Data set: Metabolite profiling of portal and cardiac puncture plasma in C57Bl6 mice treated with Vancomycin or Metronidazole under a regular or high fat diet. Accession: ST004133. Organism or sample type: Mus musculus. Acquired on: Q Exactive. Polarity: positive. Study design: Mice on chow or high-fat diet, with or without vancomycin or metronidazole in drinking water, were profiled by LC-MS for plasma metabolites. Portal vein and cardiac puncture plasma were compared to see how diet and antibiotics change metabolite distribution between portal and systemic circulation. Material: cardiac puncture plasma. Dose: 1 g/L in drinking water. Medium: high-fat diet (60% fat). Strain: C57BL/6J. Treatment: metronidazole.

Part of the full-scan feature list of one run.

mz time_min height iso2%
140.999 0.34 2.5e6 -
203.051 0.34 2.7e5 -
205.051 0.34 1.8e5 -
186.195 0.35 6.9e5 -
216.242 0.35 4.8e5 -
188.211 0.35 4.2e5 -
184.180 0.35 3.6e5 -
104.106 0.35 3.2e5 -
758.561 0.35 2.5e5 -
72.080 0.35 2.4e5 -
118.086 0.35 2.2e5 -
183.161 0.35 1.8e5 -
141.958 0.35 1.7e5 -
242.257 0.35 2.5e6 -
199.216 0.35 2.0e6 7
171.185 0.35 1.9e6 5
240.242 0.35 1.8e6 -
144.138 0.35 1.7e6 -
141.138 0.35 1.4e6 -
117.138 0.35 1.2e6 -
111.091 0.35 8.1e5 -
118.122 0.35 7.6e5 -
212.211 0.35 6.2e5 -
88.075 0.35 4.5e5 -
118.064 0.35 4.2e5 -
130.158 0.35 4.1e5 -
157.169 0.35 3.7e5 -
87.091 0.35 3.7e5 -
116.106 0.35 3.4e5 -
244.273 0.35 3.3e5 -
187.216 0.35 3.2e5 -
102.124 0.35 3.0e5 -
187.179 0.35 3.0e5 -
156.149 0.35 2.9e5 -
212.073 0.35 2.9e5 -
146.153 0.35 2.5e5 -
161.164 0.35 2.2e5 -
328.230 0.35 2.1e5 -
113.107 0.35 2.0e5 -
126.021 0.35 2.0e5 -
90.976 0.35 1.9e5 -
80.947 0.35 1.7e5 -
284.205 0.36 5.5e5 -
101.119 0.36 3.8e5 -
86.096 0.36 3.2e5 -
114.091 0.36 2.8e5 -
240.179 0.37 1.1e6 -
79.021 0.38 1.5e6 -
196.153 0.38 6.4e5 -
135.101 0.38 4.1e5 -
296.043 0.40 5.3e5 -
103.130 0.41 5.1e5 -
144.981 0.43 4.7e5 -
146.980 0.45 3.0e5 -
130.060 0.45 2.7e5 -
186.980 0.47 2.3e5 -
184.985 0.47 6.1e5 -
131.533 0.49 2.4e5 -
111.020 0.49 2.2e5 -
130.060 0.50 3.1e5 -
102.127 0.53 2.3e6 -
130.060 0.53 3.3e5 -
102.127 0.55 1.7e6 -
79.021 0.57 1.3e6 -
117.138 0.57 1.9e5 -
102.127 0.59 1.3e6 -
74.096 0.61 2.5e6 -
79.021 0.66 1.2e6 -
74.096 0.66 1.9e6 -
85.039 0.67 1.8e5 -
74.096 0.69 1.7e6 -
74.096 0.73 1.4e6 -
74.096 0.75 1.3e6 -
85.039 0.81 2.1e5 -
79.021 0.82 1.2e6 -
74.096 0.86 8.7e5 -
85.039 0.87 2.3e5 -
79.021 0.87 1.1e6 -
79.021 0.90 1.0e6 -
173.078 0.90 4.3e5 -
79.021 0.91 1.1e6 -
223.987 0.91 4.5e5 -
74.096 0.92 7.7e5 -
226.011 0.93 1.8e5 -
130.060 0.95 5.6e5 -
79.021 0.96 1.1e6 -
177.038 0.96 3.6e5 -
194.065 0.98 3.3e5 -
177.038 0.98 4.1e5 -
74.096 1.01 7.2e5 -
398.784 1.02 1.7e5 -
211.111 1.06 3.3e5 -
250.986 1.06 1.4e6 -
254.992 1.07 3.8e5 -
151.096 1.08 2.0e6 -
74.096 1.08 6.9e5 -
369.349 1.10 8.8e5 -
168.122 1.12 4.4e5 -
370.352 1.12 2.4e5 -
473.955 1.19 2.5e5 -
519.013 1.19 2.0e5 -
195.122 1.20 2.7e6 -
74.096 1.20 7.2e5 -
241.002 1.20 6.5e5 -
256.174 1.21 4.3e5 -
146.980 1.21 1.9e5 -
144.981 1.23 3.1e5 -
196.125 1.24 2.3e5 -
74.096 1.27 6.7e5 -
85.039 1.27 2.6e5 -
212.148 1.27 2.2e5 -
296.043 1.30 3.0e5 -
130.060 1.30 6.0e5 -
173.077 1.30 2.5e5 -
74.096 1.31 6.8e5 -
140.106 1.35 2.4e5 -
116.984 1.36 5.4e5 -
506.791 1.37 3.0e5 -
409.838 1.37 1.8e5 -
114.986 1.37 5.7e5 -
508.789 1.37 2.8e5 -
308.890 1.37 2.0e5 -
312.885 1.38 6.0e5 -
310.888 1.38 5.7e5 -
314.883 1.38 1.7e5 -
116.984 1.40 5.2e5 -
217.103 1.40 2.4e5 -
300.199 1.43 4.1e5 -
239.147 1.44 9.2e5 -
283.173 1.45 1.8e5 -
772.266 1.49 1.8e5 49
293.209 1.50 1.8e5 -
311.220 1.50 1.7e5 -
367.333 1.52 7.5e5 -
716.620 1.52 6.3e5 -
161.132 1.52 4.0e5 -
295.225 1.52 6.5e5 -
319.224 1.52 3.8e5 -
175.147 1.52 3.1e5 -
147.116 1.52 2.6e5 -
515.410 1.53 3.7e5 -
684.197 1.53 3.2e5 42
708.505 1.53 2.3e5 -
666.614 1.53 1.1e6 -
610.179 1.53 5.4e5 40
76.733 1.53 3.6e5 -
776.222 1.53 3.4e5 60
688.597 1.53 3.0e5 -
243.209 1.53 2.5e5 -
662.567 1.53 2.1e5 -
76.732 1.53 2.0e5 -
768.570 1.53 2.0e5 28
700.227 1.53 1.9e5 -
682.534 1.53 1.7e5 -
715.616 1.54 2.2e6 -
371.355 1.54 1.4e6 -
532.437 1.54 9.5e5 5
658.536 1.54 5.5e5 -
660.552 1.54 3.3e5 -
368.337 1.54 2.3e5 -
277.214 1.54 2.2e5 -
664.598 1.54 2.0e5 -
544.454 1.54 2.0e5 -
698.587 1.54 1.9e5 -
612.552 1.54 1.9e5 -
680.474 1.54 2.2e6 11
547.397 1.54 1.0e6 9
536.163 1.54 1.0e6 29
636.551 1.54 4.9e5 -
634.536 1.54 4.4e5 -
383.328 1.54 4.0e5 -
219.173 1.54 3.0e5 -
638.567 1.54 2.8e5 21
610.536 1.54 2.6e5 -
339.287 1.54 2.6e5 -
73.715 1.54 1.7e5 -
667.617 1.55 5.0e5 -
638.332 1.55 3.7e5 9
621.305 1.55 2.8e5 -
628.189 1.55 7.5e5 43
702.206 1.55 5.6e5 57
626.211 1.55 2.8e5 18
516.425 1.56 3.2e5 -
144.981 1.56 5.2e5 -
146.980 1.56 3.0e5 -
552.194 1.56 2.0e5 -
419.313 1.57 2.1e6 6
371.098 1.57 1.0e6 17
554.172 1.57 7.6e5 31
447.344 1.57 6.6e5 -
488.392 1.57 3.1e5 -
682.357 1.57 4.6e5 -
72.701 1.57 2.7e5 -
371.313 1.57 2.5e5 -
531.271 1.58 5.7e5 -
409.181 1.58 2.5e5 20
548.298 1.59 4.4e5 10
445.117 1.59 2.4e5 -
688.493 1.59 1.8e5 -
223.062 1.59 4.5e5 -
393.203 1.59 4.0e5 -
363.250 1.60 5.2e5 -
463.128 1.60 3.4e5 21
480.154 1.60 1.9e5 -
745.510 1.60 1.8e5 -
403.230 1.60 6.0e5 -
377.226 1.60 5.0e5 -
297.080 1.60 2.8e5 -
474.376 1.60 2.7e5 -
420.329 1.61 8.2e5 -
443.334 1.61 1.7e5 -
86.096 1.61 2.4e5 -
172.114 1.62 2.2e6 4
353.118 1.62 4.1e5 -
544.382 1.62 3.4e5 -
130.060 1.62 2.8e5 -
475.376 1.62 2.2e5 -
530.366 1.62 2.5e6 -
415.303 1.62 1.7e6 -
460.360 1.62 4.2e5 -
558.396 1.62 4.0e5 -
446.345 1.62 3.7e5 -
431.349 1.62 3.5e5 -
746.498 1.62 2.1e5 -
788.280 1.62 1.8e5 -
432.329 1.62 1.9e6 5
719.471 1.62 6.4e5 -
149.023 1.63 9.0e5 -
397.292 1.63 3.8e5 -
205.085 1.63 2.9e5 -
345.254 1.63 2.4e5 -
732.483 1.63 2.0e5 -
469.386 1.63 2.0e5 -
182.080 1.63 9.8e5 -
204.086 1.63 6.1e5 -
227.199 1.63 5.7e5 -
512.283 1.63 4.7e5 -
281.245 1.63 4.3e5 -
413.287 1.63 3.9e5 -
220.135 1.63 3.5e5 -
437.285 1.63 2.2e5 -
632.432 1.63 2.1e5 -
718.467 1.64 1.5e6 -
506.236 1.64 1.5e6 8
404.298 1.64 1.0e6 -
279.157 1.64 8.0e5 -
299.256 1.64 7.1e5 -
337.141 1.64 6.7e5 16
430.313 1.64 6.3e5 -
556.271 1.64 6.3e5 -
704.452 1.64 4.7e5 -
297.240 1.64 3.9e5 -
418.314 1.64 3.7e5 -
251.045 1.64 3.6e5 -
150.054 1.64 3.4e5 -
668.250 1.64 3.3e5 -
401.287 1.64 3.3e5 -
489.208 1.64 3.1e5 -
516.350 1.64 3.1e5 -
532.381 1.64 3.1e5 -
414.225 1.64 3.0e5 -
313.141 1.64 2.8e5 -
402.281 1.64 2.6e5 -
518.402 1.64 2.3e5 -
353.136 1.64 2.3e5 -
251.199 1.64 2.2e5 -
429.320 1.64 2.2e5 -
289.235 1.64 1.9e5 -
716.452 1.64 1.8e5 -
163.074 1.64 2.1e6 -
776.508 1.64 1.7e6 11
690.436 1.64 1.4e6 9
343.151 1.64 9.6e5 -
321.164 1.64 9.1e5 10
390.282 1.64 4.5e5 -
604.402 1.64 3.9e5 -
387.271 1.64 3.9e5 -
502.334 1.64 3.8e5 -
360.178 1.64 3.7e5 -
518.366 1.64 3.5e5 -
319.224 1.64 3.1e5 -
171.137 1.64 2.3e5 -
222.096 1.64 2.2e5 -
618.416 1.64 2.1e5 -
283.261 1.64 1.7e5 -
519.402 1.64 1.7e5 -
531.405 1.65 2.7e6 3
341.350 1.65 1.2e6 -
116.052 1.65 6.5e5 -
199.168 1.65 6.2e5 -
279.230 1.65 5.8e5 -
164.033 1.65 5.3e5 -
445.365 1.65 4.8e5 -
373.256 1.65 4.4e5 -
790.524 1.65 4.0e5 -
376.267 1.65 3.4e5 -
269.098 1.65 3.3e5 -
576.372 1.65 3.3e5 -
490.371 1.65 2.4e5 -
395.204 1.65 2.0e5 -
156.137 1.65 1.9e5 -
442.168 1.65 4.9e5 -
762.492 1.65 4.0e5 -
269.246 1.65 2.8e5 -
443.309 1.65 2.6e5 -
416.297 1.65 2.0e5 -
662.406 1.66 8.8e5 -
676.421 1.66 7.9e5 -
446.308 1.66 7.9e5 -
504.350 1.66 4.8e5 -
748.477 1.66 4.8e5 -
359.240 1.66 3.7e5 -
590.386 1.66 3.6e5 -
504.278 1.66 2.5e5 -
487.323 1.66 2.3e5 -
734.270 1.66 2.3e5 -
446.236 1.66 1.9e5 -
604.438 1.66 1.9e5 -
303.230 1.66 1.7e6 -
223.168 1.66 7.5e5 -
264.052 1.66 3.3e5 -
184.096 1.66 3.1e5 -
476.355 1.66 3.0e5 -
149.059 1.66 3.0e5 -
225.184 1.66 2.5e5 -
590.422 1.66 2.4e5 -
250.986 1.66 2.1e5 -
419.240 1.66 2.0e5 -
521.418 1.66 2.0e5 -
429.282 1.66 1.8e5 -
221.152 1.66 5.6e5 -
648.390 1.66 5.4e5 -
578.256 1.66 3.6e5 -
455.297 1.66 3.0e5 -
473.308 1.67 1.4e6 -
385.344 1.67 3.2e5 -
495.290 1.67 2.3e5 -
562.356 1.67 2.2e5 -
559.380 1.67 2.5e5 -
481.274 1.67 2.3e5 -
223.987 1.68 7.3e5 -
165.090 1.68 3.0e5 -
121.100 1.68 2.6e5 -
149.132 1.68 2.0e5 -
92.336 1.68 2.0e5 -
490.335 1.68 2.0e6 6
666.613 1.68 8.4e5 14
135.116 1.68 4.2e5 -
175.147 1.68 3.6e5 -
285.092 1.68 3.3e5 -
614.239 1.68 2.9e5 -
147.116 1.68 2.6e5 -
354.261 1.68 2.3e5 -
123.116 1.68 1.9e5 -
467.259 1.69 2.6e6 4
476.319 1.69 2.0e6 -
459.292 1.69 1.6e6 -
576.407 1.69 1.5e6 9
514.342 1.69 5.9e5 -
161.132 1.69 4.5e5 -
441.282 1.69 3.8e5 -
243.209 1.69 2.9e5 -
189.163 1.69 1.8e5 -
205.194 1.69 1.8e5 -
257.225 1.69 1.8e5 -
553.332 1.69 2.4e6 6
502.241 1.69 1.0e6 -
562.391 1.69 9.6e5 6
634.375 1.69 4.6e5 -
413.214 1.69 3.5e5 -
432.292 1.69 1.9e5 -
355.261 1.70 4.4e5 -
545.365 1.70 2.3e5 -
391.282 1.70 2.6e6 5
513.339 1.70 2.0e6 -
373.271 1.70 1.6e6 -
634.447 1.70 4.4e5 -
325.250 1.70 4.2e5 -
335.234 1.70 3.1e5 -
414.254 1.70 2.9e5 -
418.276 1.70 2.9e5 -
180.101 1.70 2.4e5 -
313.319 1.71 8.4e5 -
539.316 1.71 4.7e5 -
620.359 1.71 4.7e5 -
453.243 1.71 4.4e5 -
648.549 1.71 2.3e5 -
500.327 1.71 2.0e5 -
488.319 1.71 1.1e6 -
517.334 1.71 1.1e6 -
317.194 1.71 7.9e5 -
611.498 1.71 2.7e5 -
606.344 1.71 2.1e5 -
413.250 1.71 1.3e6 -
646.536 1.72 1.1e6 -
354.248 1.72 8.4e5 -
499.323 1.72 7.7e5 -
465.243 1.72 7.4e5 -
522.236 1.72 5.4e5 -
362.251 1.72 4.9e5 -
